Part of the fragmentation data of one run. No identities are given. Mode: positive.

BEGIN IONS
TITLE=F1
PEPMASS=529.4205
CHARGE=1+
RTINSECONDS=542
200.887 28
225.223 10
293.322 22
311.323 27
385.069 18
443.680 9
460.891 100
494.243 80
511.336 41
512.086 68
END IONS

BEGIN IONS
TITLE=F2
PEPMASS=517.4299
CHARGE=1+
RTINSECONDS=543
302.804 13
341.102 16
355.136 20
356.324 46
370.445 17
380.859 37
448.778 100
472.958 19
499.325 34
500.537 15
END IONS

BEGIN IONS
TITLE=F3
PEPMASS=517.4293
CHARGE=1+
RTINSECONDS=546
354.958 19
356.323 43
373.044 13
394.898 20
407.013 24
448.461 36
448.975 100
482.481 71
499.547 75
500.292 30
END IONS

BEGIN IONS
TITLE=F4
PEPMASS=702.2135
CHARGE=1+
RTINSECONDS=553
181.183 18
184.218 100
299.047 13
383.323 12
445.008 25
470.133 11
558.162 23
633.953 13
684.364 13
685.313 41
END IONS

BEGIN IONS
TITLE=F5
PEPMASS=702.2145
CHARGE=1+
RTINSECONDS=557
184.136 100
308.675 7
355.282 17
445.118 13
518.593 7
536.864 7
642.127 8
657.408 14
666.822 27
685.207 24
END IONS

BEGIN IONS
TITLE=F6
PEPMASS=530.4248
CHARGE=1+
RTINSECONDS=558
257.217 83
341.304 49
355.135 23
369.242 63
394.045 21
461.740 56
467.311 31
485.167 20
495.232 100
512.230 19
END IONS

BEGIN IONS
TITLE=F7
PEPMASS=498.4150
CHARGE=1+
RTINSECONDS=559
201.067 100
263.239 8
284.775 6
337.169 73
429.890 11
463.287 96
481.038 66
481.571 8
END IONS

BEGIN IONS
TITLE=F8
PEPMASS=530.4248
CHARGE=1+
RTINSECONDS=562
257.218 75
341.296 84
359.101 29
369.345 100
383.348 29
461.785 36
467.236 46
485.201 63
495.441 74
513.212 51
END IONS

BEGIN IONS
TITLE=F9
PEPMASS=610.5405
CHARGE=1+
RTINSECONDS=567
266.974 7
281.091 10
313.334 12
337.316 4
354.965 100
371.011 6
575.457 16
592.652 5
END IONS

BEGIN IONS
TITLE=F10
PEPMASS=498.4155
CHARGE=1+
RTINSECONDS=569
201.189 100
245.185 4
263.256 8
337.184 67
430.726 8
451.915 4
463.350 62
480.194 5
481.099 47
END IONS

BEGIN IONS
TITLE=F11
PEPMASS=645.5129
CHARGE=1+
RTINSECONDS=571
306.201 5
328.282 6
371.208 13
447.419 8
449.176 4
465.515 16
571.551 7
576.918 7
580.688 5
627.293 100
END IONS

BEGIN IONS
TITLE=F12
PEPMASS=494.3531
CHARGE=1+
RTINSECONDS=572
327.195 15
328.213 32
349.188 44
350.185 100
END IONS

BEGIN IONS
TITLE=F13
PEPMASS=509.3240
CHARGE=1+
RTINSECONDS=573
245.127 12
281.325 12
343.220 11
360.006 16
372.863 9
401.404 10
440.853 100
463.361 18
464.151 20
491.449 22
END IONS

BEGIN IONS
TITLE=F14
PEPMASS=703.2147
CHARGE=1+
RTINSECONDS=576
184.040 100
429.166 19
430.080 17
445.118 20
566.593 24
626.426 26
667.372 42
684.330 27
684.911 45
685.493 43
END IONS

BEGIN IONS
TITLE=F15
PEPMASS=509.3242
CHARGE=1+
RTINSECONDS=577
188.147 13
253.314 32
372.904 20
426.958 14
437.147 14
440.845 100
462.987 55
472.497 18
490.444 21
491.342 32
END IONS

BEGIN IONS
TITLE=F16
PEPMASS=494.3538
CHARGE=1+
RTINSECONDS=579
327.190 14
328.206 28
349.153 46
350.157 100
END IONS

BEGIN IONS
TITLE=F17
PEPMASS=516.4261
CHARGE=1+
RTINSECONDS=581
311.364 11
327.265 100
337.409 5
355.153 87
447.679 5
481.293 51
487.945 5
END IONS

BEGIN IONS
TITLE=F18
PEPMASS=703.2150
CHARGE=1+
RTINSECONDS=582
184.110 100
371.965 23
428.957 24
430.021 32
446.064 30
626.479 22
634.754 34
666.895 15
667.665 36
685.283 80
END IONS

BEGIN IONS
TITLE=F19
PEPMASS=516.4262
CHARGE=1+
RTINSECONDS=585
243.092 19
327.242 77
341.408 11
355.318 100
369.265 6
414.223 4
434.052 5
453.362 7
481.344 23
END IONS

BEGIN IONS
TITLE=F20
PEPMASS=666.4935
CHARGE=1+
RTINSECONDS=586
239.078 21
347.081 14
348.765 37
363.359 63
367.197 100
369.269 31
393.220 31
603.386 46
621.151 31
649.498 20
END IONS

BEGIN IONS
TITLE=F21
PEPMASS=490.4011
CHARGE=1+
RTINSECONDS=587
327.217 31
328.219 67
329.171 100
END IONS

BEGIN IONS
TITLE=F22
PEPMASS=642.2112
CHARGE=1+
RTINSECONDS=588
207.153 15
341.274 100
342.388 59
355.036 40
368.346 27
369.254 53
370.853 38
444.880 22
592.557 73
624.545 29
END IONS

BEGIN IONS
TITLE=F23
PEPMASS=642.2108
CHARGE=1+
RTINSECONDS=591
341.319 76
342.223 95
355.095 100
367.159 36
369.252 32
371.014 55
444.944 47
453.351 23
592.372 43
592.921 97
END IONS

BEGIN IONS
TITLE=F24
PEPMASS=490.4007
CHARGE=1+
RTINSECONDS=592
327.166 29
328.174 71
329.190 100
END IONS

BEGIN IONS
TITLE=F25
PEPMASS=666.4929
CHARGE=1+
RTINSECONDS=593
239.072 29
348.882 36
363.384 30
367.234 100
369.326 22
602.527 19
603.255 80
621.062 29
631.457 23
649.377 58
END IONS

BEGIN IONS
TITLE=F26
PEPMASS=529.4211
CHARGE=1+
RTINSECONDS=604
273.169 15
329.195 34
363.312 12
385.274 35
392.901 64
460.890 93
493.986 14
494.515 99
501.409 17
511.487 100
END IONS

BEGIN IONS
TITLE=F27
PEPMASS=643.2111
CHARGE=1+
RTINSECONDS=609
341.276 27
355.024 40
356.044 26
369.163 100
371.083 22
371.856 29
445.362 44
569.482 33
593.649 91
625.498 33
END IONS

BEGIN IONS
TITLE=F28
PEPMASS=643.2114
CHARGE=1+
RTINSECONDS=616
355.123 36
356.134 39
369.265 100
371.975 32
445.241 44
475.284 16
569.559 21
593.660 90
607.796 16
625.307 30
END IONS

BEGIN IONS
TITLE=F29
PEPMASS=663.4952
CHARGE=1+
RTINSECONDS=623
388.873 14
587.360 24
594.768 68
595.814 28
605.255 22
607.141 15
617.354 22
645.405 100
646.350 60
654.290 32
END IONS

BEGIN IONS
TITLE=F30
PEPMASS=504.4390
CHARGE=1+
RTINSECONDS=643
281.160 20
282.120 25
329.251 13
341.266 7
342.328 30
343.325 25
415.991 4
436.004 13
472.445 10
486.324 100
END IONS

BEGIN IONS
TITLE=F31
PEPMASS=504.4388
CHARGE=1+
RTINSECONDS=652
281.085 15
282.088 21
329.302 11
341.143 10
342.308 23
343.397 20
415.852 8
436.886 7
472.440 9
486.452 100
END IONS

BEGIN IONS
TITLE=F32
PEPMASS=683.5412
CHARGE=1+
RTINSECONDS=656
201.162 5
267.266 14
283.209 5
285.227 10
364.226 77
383.407 6
409.450 6
578.533 6
648.370 100
666.403 94
END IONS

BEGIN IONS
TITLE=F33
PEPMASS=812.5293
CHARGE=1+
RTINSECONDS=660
613.350 5
626.632 5
627.406 86
670.476 5
671.400 100
769.435 20
793.662 6
END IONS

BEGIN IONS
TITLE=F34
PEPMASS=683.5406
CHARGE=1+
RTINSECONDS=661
267.247 12
283.283 16
285.216 13
364.252 66
366.367 8
383.322 9
409.201 7
569.670 5
648.409 100
666.389 81
END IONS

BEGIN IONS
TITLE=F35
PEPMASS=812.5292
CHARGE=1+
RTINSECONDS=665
184.211 6
578.382 4
627.382 100
671.376 96
769.382 28
END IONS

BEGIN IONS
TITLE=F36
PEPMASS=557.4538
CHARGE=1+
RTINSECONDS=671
137.081 9
191.239 6
205.127 6
213.176 5
227.174 5
283.128 47
301.179 20
539.371 100
END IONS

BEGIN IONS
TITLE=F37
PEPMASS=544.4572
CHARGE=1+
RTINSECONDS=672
243.274 31
264.257 78
271.289 78
355.111 47
383.285 100
425.318 27
439.294 37
446.445 75
476.777 32
526.391 86
END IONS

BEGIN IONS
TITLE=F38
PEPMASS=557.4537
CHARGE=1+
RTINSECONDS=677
137.116 10
191.113 7
205.218 5
283.154 49
301.156 18
539.359 100
END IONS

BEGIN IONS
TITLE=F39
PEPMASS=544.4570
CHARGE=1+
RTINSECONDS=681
284.277 22
341.264 31
355.252 100
383.402 99
425.408 30
445.963 23
446.542 86
509.453 87
525.384 28
526.588 82
END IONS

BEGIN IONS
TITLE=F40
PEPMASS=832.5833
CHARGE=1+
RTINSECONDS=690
267.028 32
355.072 33
487.207 24
522.541 23
528.314 24
550.492 38
552.246 57
772.481 57
773.474 100
814.456 17
END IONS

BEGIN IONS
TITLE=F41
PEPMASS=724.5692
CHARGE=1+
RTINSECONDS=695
364.291 6
425.390 36
450.520 8
451.340 100
453.297 21
457.184 5
549.446 11
577.531 85
679.174 28
679.768 5
END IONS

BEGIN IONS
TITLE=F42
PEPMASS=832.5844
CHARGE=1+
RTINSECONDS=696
281.130 51
355.102 28
504.235 52
522.474 17
550.402 22
552.342 20
649.603 35
745.746 27
772.434 67
773.420 100
END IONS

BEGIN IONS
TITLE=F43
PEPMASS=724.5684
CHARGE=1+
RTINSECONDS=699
364.230 19
425.339 60
451.356 100
453.394 15
549.467 14
563.494 10
577.525 60
679.208 33
689.286 10
707.328 24
END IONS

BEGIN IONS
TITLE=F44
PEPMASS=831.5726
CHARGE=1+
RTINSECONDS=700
502.387 5
646.385 6
647.470 12
743.425 5
770.499 8
771.403 100
772.412 28
END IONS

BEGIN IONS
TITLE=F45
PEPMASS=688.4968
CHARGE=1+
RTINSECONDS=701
325.255 40
355.080 13
357.104 15
371.007 9
386.182 100
432.144 5
547.458 18
640.818 5
670.449 11
END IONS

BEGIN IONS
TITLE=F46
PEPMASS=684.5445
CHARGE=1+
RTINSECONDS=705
281.077 14
340.980 41
355.022 26
364.231 28
365.319 39
411.301 14
428.969 100
649.318 90
667.174 69
667.739 30
END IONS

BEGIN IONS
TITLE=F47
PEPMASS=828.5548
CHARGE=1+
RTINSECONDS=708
645.361 5
646.436 11
647.409 10
769.361 9
770.331 100
771.364 61
END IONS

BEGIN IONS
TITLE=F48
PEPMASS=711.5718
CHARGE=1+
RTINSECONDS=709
364.361 100
411.408 41
412.422 37
437.358 97
438.318 79
439.425 45
549.428 33
550.247 49
648.480 52
666.545 69
END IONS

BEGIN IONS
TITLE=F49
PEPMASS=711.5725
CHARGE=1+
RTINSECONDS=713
364.294 43
411.349 56
412.421 36
437.317 100
438.287 51
439.367 47
440.515 32
550.457 39
648.433 82
666.559 28
END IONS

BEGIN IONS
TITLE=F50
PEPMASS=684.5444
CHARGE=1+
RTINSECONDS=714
267.144 18
286.241 8
340.994 22
355.073 21
364.210 37
365.213 40
411.256 10
428.940 99
649.404 100
667.428 92
END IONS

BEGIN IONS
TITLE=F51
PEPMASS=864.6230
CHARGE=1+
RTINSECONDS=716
577.501 6
651.599 7
688.593 10
766.593 7
777.353 100
779.642 23
782.668 28
804.581 74
806.502 89
846.688 14
END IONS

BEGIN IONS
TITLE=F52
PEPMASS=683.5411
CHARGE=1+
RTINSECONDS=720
201.197 4
265.155 5
267.186 13
269.273 4
283.263 8
285.130 8
364.231 73
366.351 7
648.382 92
666.431 100
END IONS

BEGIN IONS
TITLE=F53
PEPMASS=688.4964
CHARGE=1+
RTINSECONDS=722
325.185 52
355.166 6
357.092 7
372.904 8
385.286 9
386.210 100
547.509 14
670.541 9
END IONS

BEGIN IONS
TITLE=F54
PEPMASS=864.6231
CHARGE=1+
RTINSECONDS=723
253.202 21
479.857 13
594.267 13
777.394 71
779.490 16
782.549 20
796.653 25
804.496 74
806.368 100
818.497 33
END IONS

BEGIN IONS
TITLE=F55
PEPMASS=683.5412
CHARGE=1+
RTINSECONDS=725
265.221 6
267.171 13
269.215 5
283.208 7
285.276 8
362.292 5
364.247 77
366.263 7
648.383 100
666.434 98
END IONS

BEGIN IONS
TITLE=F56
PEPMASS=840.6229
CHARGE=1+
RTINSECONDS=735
397.414 13
502.467 34
664.221 14
685.468 36
699.804 29
755.636 7
758.585 19
780.485 86
781.209 100
782.451 44
END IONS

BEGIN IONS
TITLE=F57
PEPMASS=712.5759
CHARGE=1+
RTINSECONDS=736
283.279 7
364.395 35
365.364 22
438.456 9
439.395 100
551.430 19
649.421 33
655.322 62
667.462 26
694.589 12
END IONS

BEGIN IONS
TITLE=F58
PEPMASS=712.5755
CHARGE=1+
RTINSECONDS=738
364.362 19
437.442 6
439.301 100
467.393 16
551.589 11
649.293 39
655.419 34
656.015 6
667.379 16
669.332 7
END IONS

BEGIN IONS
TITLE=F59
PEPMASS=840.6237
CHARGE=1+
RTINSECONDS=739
477.000 13
642.829 19
685.460 19
769.560 22
780.519 86
781.356 54
782.509 100
796.354 19
797.448 22
821.777 11
END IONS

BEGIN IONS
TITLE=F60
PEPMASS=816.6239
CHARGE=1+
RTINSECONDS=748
539.462 21
601.551 13
618.540 16
675.444 100
728.181 18
730.335 58
745.763 14
753.491 67
757.342 71
758.555 53
END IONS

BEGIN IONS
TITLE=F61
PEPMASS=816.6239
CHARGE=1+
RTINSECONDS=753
539.316 43
675.436 100
728.465 23
730.523 59
753.498 80
757.448 74
758.510 50
772.852 20
773.436 51
798.626 11
END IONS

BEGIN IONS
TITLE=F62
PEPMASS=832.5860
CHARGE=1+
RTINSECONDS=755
522.437 8
550.232 10
648.451 9
649.433 13
771.629 7
772.353 100
773.373 60
END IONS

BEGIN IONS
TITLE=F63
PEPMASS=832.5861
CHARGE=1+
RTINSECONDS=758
355.058 5
504.186 6
522.430 8
550.339 13
648.496 23
649.536 17
771.200 8
772.413 100
773.509 95
END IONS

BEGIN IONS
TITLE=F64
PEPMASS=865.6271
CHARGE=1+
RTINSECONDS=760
775.330 4
778.438 65
780.494 100
805.527 44
807.626 24
END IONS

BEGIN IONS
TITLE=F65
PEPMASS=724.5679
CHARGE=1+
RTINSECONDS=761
361.270 12
364.242 90
425.411 88
426.355 5
451.293 95
453.496 17
549.554 18
577.584 100
END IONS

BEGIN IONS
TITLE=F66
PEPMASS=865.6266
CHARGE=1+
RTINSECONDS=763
517.050 6
777.905 8
778.495 48
780.345 100
805.444 34
807.599 17
END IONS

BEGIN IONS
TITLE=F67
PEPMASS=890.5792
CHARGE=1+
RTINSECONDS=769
478.504 26
634.202 24
746.863 10
788.273 5
805.552 71
808.506 39
822.536 47
830.622 21
844.504 100
872.694 12
END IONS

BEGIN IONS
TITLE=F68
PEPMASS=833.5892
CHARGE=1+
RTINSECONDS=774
523.513 7
550.459 19
551.193 11
649.760 13
650.624 16
773.291 68
774.366 100
END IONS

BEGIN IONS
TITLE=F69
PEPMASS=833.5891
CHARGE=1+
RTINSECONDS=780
504.387 5
522.303 12
523.506 6
649.514 12
650.564 15
772.339 6
773.372 65
774.460 100
END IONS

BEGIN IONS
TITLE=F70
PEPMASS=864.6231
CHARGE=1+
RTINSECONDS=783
485.255 7
560.095 4
594.270 7
651.365 5
777.346 100
782.617 9
804.589 23
806.487 67
END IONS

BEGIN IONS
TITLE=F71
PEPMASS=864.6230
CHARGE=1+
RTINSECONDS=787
594.033 9
679.056 4
777.410 100
782.496 8
796.512 7
804.466 80
806.496 75
END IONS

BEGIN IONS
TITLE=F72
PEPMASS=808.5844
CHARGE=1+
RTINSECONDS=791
184.057 100
185.050 10
748.379 11
749.360 4
END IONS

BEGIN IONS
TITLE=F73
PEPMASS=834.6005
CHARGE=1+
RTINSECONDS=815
506.208 15
552.175 12
649.422 27
651.430 11
747.142 11
747.653 14
773.292 12
774.393 46
775.523 100
791.517 19
END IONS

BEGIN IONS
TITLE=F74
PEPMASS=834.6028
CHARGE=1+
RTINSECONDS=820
207.936 9
550.260 11
552.322 14
649.474 15
650.505 15
651.463 6
747.179 15
773.557 11
774.443 100
775.371 49
END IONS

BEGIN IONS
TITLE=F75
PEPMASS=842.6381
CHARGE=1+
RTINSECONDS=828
502.447 16
631.328 4
659.531 10
783.393 100
784.231 6
796.548 49
END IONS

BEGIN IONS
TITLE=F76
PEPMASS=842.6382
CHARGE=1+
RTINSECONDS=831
478.428 38
535.358 9
586.166 26
659.732 10
755.507 28
760.725 13
782.557 32
783.521 100
784.609 22
796.572 42
END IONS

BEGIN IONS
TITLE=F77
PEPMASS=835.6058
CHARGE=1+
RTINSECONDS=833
208.060 28
550.398 25
551.289 23
628.656 22
650.478 67
652.594 18
737.522 19
748.316 34
775.467 80
776.419 100
END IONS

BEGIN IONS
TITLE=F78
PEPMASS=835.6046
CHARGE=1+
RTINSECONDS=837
208.060 18
506.408 30
524.494 35
525.430 17
649.345 26
650.539 39
747.380 20
748.431 33
775.364 75
776.323 100
END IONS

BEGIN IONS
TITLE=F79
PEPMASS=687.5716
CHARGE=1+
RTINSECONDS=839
269.240 8
285.227 6
287.267 6
337.324 10
351.143 66
359.304 10
366.372 61
407.244 24
652.404 62
670.440 100
END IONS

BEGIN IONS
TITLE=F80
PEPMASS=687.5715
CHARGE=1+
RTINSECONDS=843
269.301 6
337.351 9
351.135 46
359.208 9
364.319 6
366.239 51
368.338 7
407.155 15
652.387 61
670.483 100
END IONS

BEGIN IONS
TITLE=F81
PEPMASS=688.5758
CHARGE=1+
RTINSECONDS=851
338.338 22
351.244 100
352.282 94
359.268 15
360.239 27
367.361 47
407.294 39
408.264 40
653.429 81
671.560 97
END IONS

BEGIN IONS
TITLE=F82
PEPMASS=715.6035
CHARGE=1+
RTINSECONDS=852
267.280 5
287.251 11
366.215 46
368.314 6
438.494 5
441.252 14
478.864 5
652.213 28
652.736 28
670.497 100
END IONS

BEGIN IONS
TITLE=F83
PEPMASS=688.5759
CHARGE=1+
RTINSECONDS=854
337.244 16
351.122 73
352.177 86
360.245 15
366.256 34
367.186 36
407.272 14
408.310 40
653.423 65
671.398 100
END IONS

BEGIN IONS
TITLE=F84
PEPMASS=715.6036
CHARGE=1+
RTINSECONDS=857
239.122 8
269.259 15
274.229 6
285.346 15
287.313 16
364.064 11
366.403 57
518.446 7
652.490 100
670.599 79
END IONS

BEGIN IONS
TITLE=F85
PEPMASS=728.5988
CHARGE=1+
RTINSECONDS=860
365.376 27
391.402 90
392.233 31
453.409 27
454.437 100
455.377 26
473.328 18
552.607 28
591.694 12
682.144 19
END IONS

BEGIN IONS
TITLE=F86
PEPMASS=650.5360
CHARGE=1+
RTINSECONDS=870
287.216 36
288.195 44
327.189 100
328.225 80
329.266 32
487.298 14
488.398 47
489.367 39
632.416 64
633.407 31
END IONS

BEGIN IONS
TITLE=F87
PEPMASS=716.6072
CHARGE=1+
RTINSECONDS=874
348.321 6
366.357 28
367.199 16
537.592 7
575.487 100
614.584 6
653.340 48
671.531 26
680.455 6
681.620 9
END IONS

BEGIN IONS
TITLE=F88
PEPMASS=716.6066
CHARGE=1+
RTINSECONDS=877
256.225 5
327.321 8
366.373 42
367.311 27
504.233 8
575.582 100
653.419 45
671.614 41
681.497 10
699.590 5
END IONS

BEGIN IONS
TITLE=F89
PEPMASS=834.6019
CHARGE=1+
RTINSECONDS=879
506.259 11
524.303 14
550.284 14
568.306 6
650.463 13
651.553 11
693.586 5
773.333 14
774.392 100
775.430 75
END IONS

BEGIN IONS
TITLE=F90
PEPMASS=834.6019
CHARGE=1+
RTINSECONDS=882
506.356 13
524.462 8
550.380 10
650.477 21
651.467 10
693.528 7
774.381 100
775.527 77
END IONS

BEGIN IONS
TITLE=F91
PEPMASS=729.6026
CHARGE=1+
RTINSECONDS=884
345.000 4
391.317 21
392.403 27
393.249 100
465.409 15
473.455 6
633.139 15
691.590 19
712.464 21
720.185 29
END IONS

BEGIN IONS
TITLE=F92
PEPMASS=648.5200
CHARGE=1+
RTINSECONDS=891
201.130 8
203.129 7
269.172 22
287.183 43
327.197 100
487.302 47
631.286 37
END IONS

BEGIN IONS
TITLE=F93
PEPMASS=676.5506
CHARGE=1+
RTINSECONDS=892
299.691 17
313.139 17
327.344 36
328.347 76
355.077 32
514.438 58
535.398 52
657.324 31
658.406 100
659.584 35
END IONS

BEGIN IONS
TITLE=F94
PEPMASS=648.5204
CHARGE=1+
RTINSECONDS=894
201.139 8
203.146 8
269.188 23
287.179 41
327.182 100
487.295 46
631.293 37
END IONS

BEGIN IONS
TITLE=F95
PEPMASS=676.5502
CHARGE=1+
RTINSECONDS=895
270.171 30
283.109 38
287.333 42
327.284 100
328.145 39
354.929 27
487.311 35
514.470 37
658.394 59
659.416 39
END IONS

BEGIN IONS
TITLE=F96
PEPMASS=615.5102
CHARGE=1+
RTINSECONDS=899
287.242 33
311.253 20
313.315 25
341.304 18
356.094 25
356.968 36
357.978 75
359.178 100
360.013 34
597.570 55
END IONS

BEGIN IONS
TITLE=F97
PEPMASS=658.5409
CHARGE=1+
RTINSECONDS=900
269.240 5
287.295 6
293.303 5
311.242 11
313.191 39
337.221 63
339.310 6
361.254 5
623.411 21
641.396 100
END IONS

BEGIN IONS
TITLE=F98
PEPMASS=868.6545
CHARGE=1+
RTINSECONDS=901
506.320 4
780.317 4
782.502 5
783.513 67
807.911 10
808.623 100
810.482 29
END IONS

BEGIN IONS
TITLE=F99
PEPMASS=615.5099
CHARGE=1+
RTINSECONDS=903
285.251 24
287.098 23
303.333 24
313.253 30
356.967 72
357.987 89
359.160 100
360.174 51
361.198 33
597.529 37
END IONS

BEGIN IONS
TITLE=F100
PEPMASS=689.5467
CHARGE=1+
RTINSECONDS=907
303.242 8
337.364 11
339.289 11
351.110 100
353.289 50
359.214 17
361.202 9
407.235 39
409.188 55
433.138 5
END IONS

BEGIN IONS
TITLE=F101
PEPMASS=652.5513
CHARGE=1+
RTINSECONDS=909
288.332 46
328.174 68
329.208 100
366.315 54
463.368 44
489.403 68
490.473 98
491.461 72
634.295 86
635.405 82
END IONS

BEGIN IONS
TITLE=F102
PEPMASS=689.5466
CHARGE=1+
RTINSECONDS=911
303.369 8
337.369 15
339.420 17
351.209 100
353.223 74
359.300 23
385.383 8
387.391 7
407.195 67
409.267 55
END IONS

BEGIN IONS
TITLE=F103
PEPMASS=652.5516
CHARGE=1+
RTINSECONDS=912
289.308 33
327.198 49
328.312 54
329.219 100
330.252 56
463.389 89
490.397 64
491.331 54
634.239 52
635.236 62
END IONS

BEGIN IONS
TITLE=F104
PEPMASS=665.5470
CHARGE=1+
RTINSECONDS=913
327.266 6
329.235 5
383.254 9
385.348 5
408.260 4
552.270 10
553.196 23
608.343 26
609.268 100
END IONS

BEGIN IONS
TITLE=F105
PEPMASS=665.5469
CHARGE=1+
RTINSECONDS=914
383.205 4
385.229 5
552.149 13
553.213 27
608.316 20
609.238 100
END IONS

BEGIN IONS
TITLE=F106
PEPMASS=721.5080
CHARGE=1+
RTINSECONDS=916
184.158 100
185.131 9
283.223 8
423.490 7
449.244 9
578.536 19
579.482 78
580.477 22
663.519 12
703.270 9
END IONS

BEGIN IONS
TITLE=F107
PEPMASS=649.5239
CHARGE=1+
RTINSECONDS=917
201.090 12
269.147 21
270.189 22
287.187 42
288.150 44
327.175 100
328.198 92
487.329 20
488.307 65
632.306 50
END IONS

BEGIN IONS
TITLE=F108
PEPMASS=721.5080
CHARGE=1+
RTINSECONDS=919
184.169 100
423.265 12
447.415 8
577.551 7
578.619 10
579.532 64
580.313 22
663.363 14
698.859 10
703.574 13
END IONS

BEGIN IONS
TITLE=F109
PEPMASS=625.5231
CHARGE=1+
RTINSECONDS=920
263.150 5
327.182 39
328.186 23
463.269 71
464.265 100
608.263 6
END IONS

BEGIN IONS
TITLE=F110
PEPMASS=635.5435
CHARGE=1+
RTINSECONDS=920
337.220 11
338.278 5
600.444 19
618.345 100
END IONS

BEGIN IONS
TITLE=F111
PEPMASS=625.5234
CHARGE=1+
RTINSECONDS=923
263.189 6
327.170 46
328.198 24
463.328 94
464.336 100
608.303 5
END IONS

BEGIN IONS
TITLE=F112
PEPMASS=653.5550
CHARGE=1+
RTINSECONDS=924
327.200 12
349.191 17
487.261 6
509.270 100
END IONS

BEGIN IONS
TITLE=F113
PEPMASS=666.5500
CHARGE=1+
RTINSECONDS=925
283.355 9
311.330 100
383.155 8
553.200 12
554.235 20
609.305 15
610.367 68
END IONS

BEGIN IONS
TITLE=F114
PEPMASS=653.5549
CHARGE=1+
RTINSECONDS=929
201.189 5
327.148 16
349.148 15
487.478 7
509.283 100
END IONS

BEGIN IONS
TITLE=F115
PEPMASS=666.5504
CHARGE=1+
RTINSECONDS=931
311.209 88
360.350 7
384.200 4
409.306 8
410.326 11
553.403 9
554.226 16
609.404 25
610.255 100
END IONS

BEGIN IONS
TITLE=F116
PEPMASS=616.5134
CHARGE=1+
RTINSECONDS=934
181.053 13
277.129 16
304.251 28
314.319 21
338.368 29
359.247 87
360.296 100
361.279 32
443.358 29
448.403 13
END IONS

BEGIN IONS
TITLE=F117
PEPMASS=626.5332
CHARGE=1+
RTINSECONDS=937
264.152 5
327.176 27
328.202 33
329.197 18
463.329 24
464.333 93
465.343 100
609.304 8
END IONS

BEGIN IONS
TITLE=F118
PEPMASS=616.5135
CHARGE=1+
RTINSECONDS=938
303.195 20
313.324 7
338.126 29
340.139 9
347.400 9
359.180 89
360.373 100
547.950 8
560.508 7
598.314 7
END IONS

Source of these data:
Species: Mus musculus
MS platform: LTQ-FT Thermo Scientific
Treatment: fed normal chow diet
Method: phospholipid positive mode LC-MS, FT-ICR
Material: hepatocyte lipid droplets
Genotype: wild type
Title: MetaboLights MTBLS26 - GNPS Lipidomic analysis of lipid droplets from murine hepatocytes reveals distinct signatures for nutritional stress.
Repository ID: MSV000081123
